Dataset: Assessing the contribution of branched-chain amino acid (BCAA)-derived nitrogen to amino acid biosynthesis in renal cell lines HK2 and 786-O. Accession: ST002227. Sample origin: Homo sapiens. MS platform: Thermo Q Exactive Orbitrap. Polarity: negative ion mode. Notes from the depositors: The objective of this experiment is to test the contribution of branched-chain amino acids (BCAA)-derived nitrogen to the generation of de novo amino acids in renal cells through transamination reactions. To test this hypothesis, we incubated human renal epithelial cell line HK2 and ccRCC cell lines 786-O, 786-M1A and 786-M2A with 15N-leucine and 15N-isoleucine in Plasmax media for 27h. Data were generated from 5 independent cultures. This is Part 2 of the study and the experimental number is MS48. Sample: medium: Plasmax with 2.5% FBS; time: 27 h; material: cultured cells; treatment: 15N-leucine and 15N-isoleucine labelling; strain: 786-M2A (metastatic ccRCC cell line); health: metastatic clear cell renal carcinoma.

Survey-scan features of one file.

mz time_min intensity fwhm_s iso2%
140.978 8.31 8.4e4 70 -
292.891 8.31 8.2e4 58 -
312.914 8.31 7.7e4 52 -
132.868 8.36 6.9e5 5 -
140.919 8.36 1.0e5 58 -
85.029 8.38 3.2e5 17 -
235.953 8.38 2.8e5 67 -
313.930 8.38 2.4e5 60 -
174.962 8.38 6.2e4 48 -
377.982 8.38 5.6e4 46 -
228.931 8.40 3.7e5 61 -
101.024 8.40 2.5e5 35 -
310.902 8.40 1.6e5 53 -
188.939 8.40 1.6e5 67 -
122.967 8.40 1.3e5 93 -
400.867 8.40 1.1e5 43 -
302.072 8.40 7.1e4 37 -
206.046 8.40 6.6e4 74 -
178.072 8.40 5.9e4 13 -
328.878 8.40 5.9e4 42 -
178.815 8.42 2.4e5 126 -
195.905 8.42 1.9e5 76 -
78.919 8.42 1.3e5 13 -
117.928 8.42 9.3e4 68 -
114.901 8.42 5.9e4 42 -
103.999 8.44 4.5e5 8 -
95.980 8.44 3.7e5 57 -
174.954 8.44 2.7e5 56 -
166.957 8.44 1.0e5 94 -
142.917 8.44 9.0e4 81 -
262.907 8.44 5.7e4 49 -
84.009 8.46 4.0e5 14 -
294.903 8.46 1.7e5 53 -
176.817 8.46 1.7e5 118 -
268.924 8.46 6.8e4 53 -
121.029 8.48 7.0e5 6 -
113.024 8.48 3.1e5 10 -
114.056 8.48 3.0e5 19 -
162.960 8.48 2.6e5 66 -
80.917 8.48 1.8e5 17 -
180.812 8.48 1.1e5 119 -
206.949 8.48 9.2e4 62 -
94.993 8.48 8.5e4 23 -
116.928 8.51 7.0e5 58 -
275.053 8.51 1.2e5 36 -
156.943 8.53 1.1e5 66 -
121.029 8.57 7.1e5 14 -
101.024 8.57 3.3e5 10 -
192.911 8.59 5.8e4 65 -
78.919 8.61 1.5e5 14 -
349.161 8.61 7.6e4 29 -
85.029 8.63 3.5e5 5 -
102.056 8.63 3.3e5 9 -
211.001 8.63 8.3e4 19 -
89.024 8.65 6.9e5 22 -
166.051 8.67 8.3e4 194 -
258.982 8.70 5.6e5 35 -
298.989 8.70 5.8e4 18 -
80.917 8.72 1.9e5 18 -
333.049 8.72 1.3e5 19 -
94.993 8.72 9.5e4 15 -
260.980 8.74 5.5e5 37 -
358.135 8.74 6.3e4 10 -
359.119 8.76 1.6e5 24 -
78.919 8.76 1.4e5 15 -
202.033 8.76 8.8e4 9 -
285.989 8.76 7.9e4 11 -
351.961 8.76 7.0e4 10 -
300.129 8.76 6.9e4 16 -
118.064 8.76 6.7e4 13 -
141.017 8.76 5.9e4 23 -
259.090 8.78 6.6e5 10 -
216.830 8.78 1.9e5 149 -
158.043 8.78 1.3e5 15 -
245.997 8.78 9.2e4 13 -
120.055 8.78 8.7e4 23 -
133.087 8.78 7.3e4 112 -
180.059 8.78 6.6e4 34 -
103.999 8.80 5.3e5 18 -
369.993 8.80 2.5e5 14 -
203.028 8.80 2.3e5 11 -
118.047 8.80 1.0e5 13 -
287.051 8.82 9.4e5 5 -
210.931 8.82 8.2e5 5 -
136.863 8.82 6.6e5 5 -
286.911 8.82 5.0e5 5 -
90.971 8.82 4.5e5 61 -
217.048 8.82 4.2e5 6 -
114.056 8.82 4.1e5 102 -
288.048 8.82 2.3e5 5 -
209.934 8.82 2.0e5 8 -
288.908 8.82 2.0e5 5 -
146.045 8.82 1.8e5 6 -
219.045 8.82 1.5e5 5 -
181.966 8.82 1.5e5 4 -
176.009 8.82 1.3e5 4 -
138.860 8.82 1.0e5 6 -
115.920 8.82 8.9e4 75 -
287.911 8.82 8.2e4 8 -
219.033 8.82 7.9e4 8 -
293.015 8.84 1.1e5 15 -
294.012 8.84 9.3e4 16 -
265.147 8.84 7.5e4 54 -
392.993 8.84 5.8e4 9 -
265.047 8.86 5.7e5 9 -
85.029 8.86 3.4e5 32 -
290.088 8.86 1.6e5 18 -
79.957 8.86 1.1e5 6 -
238.108 8.86 6.7e4 67 -
119.048 8.86 5.8e4 14 -
383.114 8.86 5.8e4 16 -
308.098 8.88 6.6e5 18 -
208.984 8.88 5.6e5 30 -
124.001 8.88 3.8e5 14 -
124.020 8.88 1.6e5 5 -
153.071 8.88 8.0e4 133 -
229.971 8.88 7.9e4 28 -
434.025 8.88 5.7e4 6 -
102.056 8.91 3.9e5 18 -
147.030 8.91 1.8e5 21 -
297.046 8.91 1.5e5 194 -
364.091 8.91 1.5e5 16 -
129.019 8.91 1.4e5 47 -
223.133 8.91 1.1e5 56 -
301.071 8.91 7.5e4 109 -
126.905 8.91 7.5e4 92 -
121.029 8.93 7.4e5 16 -
272.008 8.93 2.1e5 22 -
335.095 8.93 1.8e5 20 -
155.107 8.93 8.9e4 95 -
273.007 8.93 7.4e4 6 -
415.102 8.93 6.9e4 4 -
417.187 8.95 2.8e5 52 -
114.936 8.95 2.1e5 102 -
134.047 8.95 1.4e5 109 -
334.081 8.95 1.2e5 14 -
278.981 8.95 1.1e5 32 -
309.101 8.95 9.4e4 20 -
306.086 8.95 7.7e4 15 -
227.128 8.95 6.8e4 10 -
199.133 8.95 6.5e4 5 -
135.971 8.97 1.6e5 200 -
205.159 8.97 1.5e5 204 -
121.991 8.97 7.8e4 13 -
486.021 8.97 7.1e4 15 -
167.997 8.97 6.6e4 9 -
418.000 8.99 3.3e5 22 -
543.015 8.99 2.6e5 18 -
106.981 8.99 1.1e5 20 -
125.006 9.01 8.9e5 19 -
103.999 9.01 5.4e5 10 -
212.834 9.01 4.2e5 150 -
79.957 9.01 3.2e5 13 -
521.032 9.01 2.6e5 14 -
306.066 9.01 2.3e5 27 -
646.047 9.01 1.5e5 11 -
155.071 9.01 9.4e4 5 -
433.112 9.01 8.7e4 9 -
401.946 9.01 8.0e4 9 -
375.949 9.03 9.1e5 23 -
163.999 9.03 7.0e5 22 -
129.092 9.03 6.9e5 22 -
298.971 9.03 3.0e5 20 -
145.123 9.03 2.6e5 176 -
207.989 9.03 2.4e5 22 -
499.051 9.03 1.9e5 13 -
382.047 9.03 1.7e5 20 -
79.956 9.03 1.7e5 14 -
457.993 9.03 1.5e5 22 -
357.939 9.03 1.4e5 20 -
690.011 9.03 1.3e5 15 -
668.029 9.03 1.2e5 15 -
347.102 9.03 1.1e5 47 -
361.007 9.03 1.0e5 22 -
749.079 9.03 5.9e4 9 -
545.010 9.03 5.6e4 9 -
124.003 9.05 7.0e5 19 -
299.968 9.05 2.8e5 20 -
197.975 9.05 1.0e5 16 -
94.993 9.05 9.3e4 10 -
624.064 9.05 8.2e4 11 -
396.018 9.05 6.8e4 13 -
523.028 9.05 6.3e4 8 -
124.022 9.07 6.0e5 13 -
125.004 9.07 4.2e5 19 -
124.018 9.07 2.3e5 15 -
124.016 9.07 2.2e5 13 -
564.996 9.07 2.2e5 20 13
124.025 9.07 1.9e5 11 -
123.997 9.07 1.5e5 6 -
213.078 9.07 1.3e5 203 -
135.081 9.07 1.3e5 207 -
123.988 9.07 1.1e5 22 -
94.030 9.07 7.6e4 117 -
91.040 9.07 7.6e4 193 -
479.923 9.07 7.2e4 14 -
219.210 9.07 6.3e4 17 -
214.832 9.09 4.6e5 150 -
310.996 9.09 2.0e5 24 -
711.993 9.09 1.2e5 18 -
127.040 9.09 7.0e4 9 -
507.149 9.09 5.5e4 8 -
76.970 9.11 2.6e5 34 -
367.105 9.11 1.8e5 38 -
124.121 9.11 1.2e5 11 -
244.170 9.11 8.7e4 94 -
366.108 9.11 7.2e4 15 -
604.988 9.11 5.9e4 20 -
272.999 9.14 3.9e5 22 -
124.013 9.14 3.1e5 20 -
79.957 9.14 2.5e5 8 -
377.945 9.14 1.6e5 23 -
134.894 9.14 1.1e5 8 -
247.982 9.14 9.8e4 29 -
96.985 9.14 8.9e4 9 -
418.190 9.14 8.4e4 35 -
523.964 9.14 8.0e4 15 -
116.959 9.14 6.8e4 27 -
90.971 9.16 5.0e5 14 -
376.967 9.16 1.3e5 27 -
453.927 9.16 1.1e5 23 -
206.010 9.16 8.5e4 25 -
94.993 9.16 8.1e4 10 -
265.147 9.16 7.3e4 23 -
121.029 9.18 7.3e5 4 -
95.980 9.18 4.5e5 11 -
123.994 9.18 2.2e5 6 -
436.112 9.18 1.9e5 15 -
277.144 9.18 6.9e4 30 -
194.049 9.18 5.5e4 9 -
89.024 9.20 7.1e5 34 -
416.960 9.20 8.9e4 10 -
335.935 9.20 8.6e4 13 -
132.923 9.20 7.1e4 15 -
218.010 9.20 6.4e4 9 -
283.029 9.20 6.1e4 32 -
119.035 9.22 2.5e5 53 -
94.038 9.22 1.9e5 611 -
252.884 9.22 1.0e5 18 -
482.932 9.22 5.9e4 9 -
419.203 9.22 5.9e4 13 -
359.119 9.24 2.2e5 17 -
183.015 9.24 1.3e5 22 -
273.882 9.24 7.4e4 12 -
95.014 9.24 6.2e4 23 -
134.061 9.26 2.2e5 154 -
184.967 9.26 1.5e5 29 -
124.122 9.26 1.5e5 74 -
159.066 9.26 1.5e5 115 -
269.964 9.26 1.4e5 14 -
265.047 9.26 9.8e4 18 -
298.989 9.26 8.5e4 15 -
473.238 9.26 6.3e4 17 -
232.924 9.28 9.1e5 19 -
125.900 9.28 5.7e5 29 -
113.024 9.28 5.4e5 25 -
101.024 9.28 4.2e5 51 -
116.080 9.28 2.0e5 287 -
87.009 9.28 1.7e5 48 -
310.901 9.28 1.4e5 17 -
131.035 9.28 1.1e5 68 -
146.965 9.28 1.1e5 17 -
117.928 9.28 8.5e4 22 -
188.939 9.28 7.4e4 13 -
261.978 9.28 7.1e4 33 -
292.891 9.28 7.1e4 12 -
89.024 9.31 8.2e5 11 -
119.035 9.31 2.5e5 11 -
143.035 9.31 2.1e5 29 -
107.050 9.31 1.5e5 204 -
233.924 9.31 1.4e5 18 -
149.045 9.31 1.1e5 20 -
162.960 9.31 1.1e5 17 -
254.882 9.31 1.1e5 15 -
142.917 9.31 8.1e4 13 -
187.097 9.31 5.5e4 20 -
170.996 9.33 6.0e5 95 -
310.114 9.33 5.9e5 11 -
161.045 9.33 3.8e5 61 -
78.919 9.33 1.5e5 27 -
93.019 9.33 1.3e5 9 -
286.911 9.33 1.1e5 15 -
234.921 9.33 1.1e5 15 -
228.931 9.33 1.0e5 13 -
260.129 9.33 7.8e4 21 -
239.022 9.33 6.5e4 15 -
374.093 9.33 6.3e4 18 -
173.957 9.35 5.2e5 22 -
89.037 9.35 4.1e5 6 -
268.103 9.35 1.9e5 9 -
155.946 9.35 9.6e4 23 -
140.919 9.35 8.3e4 19 -
293.015 9.35 6.0e4 8 -
279.076 9.35 5.8e4 20 -
299.041 9.35 5.5e4 6 -
174.954 9.37 3.6e5 20 -
301.058 9.37 3.1e5 19 -
147.030 9.37 2.3e5 28 -
152.035 9.37 2.3e5 154 -
262.005 9.37 2.1e5 10 -
258.008 9.37 1.3e5 11 -
192.911 9.37 8.1e4 19 -
283.102 9.37 7.9e4 4 -
357.141 9.37 5.6e4 15 -
277.058 9.39 3.7e5 13 -
188.092 9.39 2.4e5 76 -
192.036 9.39 1.7e5 19 -
115.920 9.39 9.9e4 25 -
304.016 9.39 9.1e4 14 -
109.052 9.39 7.3e4 21 -
430.109 9.39 5.7e4 9 -
310.125 9.41 7.5e5 15 -
129.092 9.41 6.6e5 15 -
89.037 9.41 5.4e5 10 -
76.970 9.41 3.3e5 24 -
170.082 9.41 1.3e5 126 -
349.161 9.43 1.6e5 20 -
154.080 9.43 1.6e5 14 -
305.095 9.43 1.5e5 11 -
436.165 9.43 1.3e5 7 -
88.048 9.43 1.3e5 71 -
93.019 9.43 1.2e5 6 -
341.149 9.43 9.6e4 19 -
130.087 9.43 8.6e4 27 -
143.915 9.43 8.1e4 20 -
201.076 9.43 6.7e4 18 -
173.081 9.43 6.5e4 7 -
214.071 9.43 6.5e4 9 -
343.063 9.43 5.8e4 30 -
328.027 9.45 7.0e5 28 -
128.035 9.45 3.0e5 62 -
93.046 9.45 3.0e5 7 -
214.044 9.45 1.9e5 18 -
466.167 9.45 1.1e5 29 -
219.186 9.45 9.4e4 145 -
136.051 9.45 8.2e4 23 -
231.098 9.45 7.1e4 7 -
94.971 9.45 6.9e4 7 -
219.142 9.45 5.8e4 20 -
235.121 9.45 5.6e4 11 -
121.029 9.47 8.1e5 21 -
103.999 9.47 5.8e5 30 -
154.068 9.47 2.7e5 18 -
131.059 9.47 1.2e5 10 -
261.131 9.47 1.2e5 11 -
271.102 9.47 1.1e5 20 -
249.170 9.47 1.1e5 86 -
215.039 9.47 1.0e5 18 -
693.266 9.47 9.0e4 9 -
238.108 9.47 7.7e4 79 -
330.023 9.47 6.2e4 12 -
96.977 9.49 3.5e5 62 -
137.035 9.49 2.3e5 28 -
540.216 9.49 1.9e5 12 -
189.076 9.49 1.7e5 81 -
186.019 9.49 1.2e5 16 -
163.061 9.49 1.2e5 55 -
149.097 9.49 1.1e5 196 -
215.092 9.49 9.6e4 47 -
310.102 9.49 9.5e4 13 -
120.045 9.49 9.2e4 83 -
311.129 9.49 8.8e4 14 -
170.054 9.49 8.7e4 7 -
394.146 9.49 8.0e4 15 -
346.039 9.49 6.8e4 12 -
112.051 9.52 3.3e5 34 -
127.076 9.52 2.0e5 131 -
143.556 9.52 8.3e4 11 -
329.027 9.52 7.5e4 24 -
245.043 9.52 7.1e4 5 -
442.167 9.52 6.8e4 15 -
269.982 9.52 6.4e4 9 -
96.969 9.54 7.3e5 14 -
132.867 9.54 6.9e5 5 -
134.865 9.54 4.3e5 5 -
127.897 9.54 3.7e5 88 -
134.894 9.54 2.9e5 4 -
183.082 9.54 2.5e5 6 -
136.863 9.54 2.0e5 7 -
225.795 9.54 1.8e5 23 -
287.051 9.54 1.8e5 5 -
409.146 9.54 1.6e5 14 -
304.027 9.54 1.4e5 16 -
262.144 9.54 1.2e5 82 -
146.045 9.54 8.6e4 25 -
332.116 9.54 7.7e4 19 -
226.108 9.54 6.1e4 16 -
125.900 9.56 7.3e5 72 -
289.116 9.56 6.3e5 16 -
102.056 9.56 4.1e5 53 -
154.055 9.56 3.2e5 20 -
147.029 9.56 3.1e5 55 -
93.046 9.56 2.9e5 16 -
324.057 9.56 2.3e5 15 -
644.267 9.56 2.2e5 11 -
162.077 9.56 1.4e5 15 -
294.179 9.56 1.3e5 40 -
167.011 9.56 1.2e5 16 -
171.013 9.56 1.1e5 19 -
236.978 9.56 1.1e5 16 -
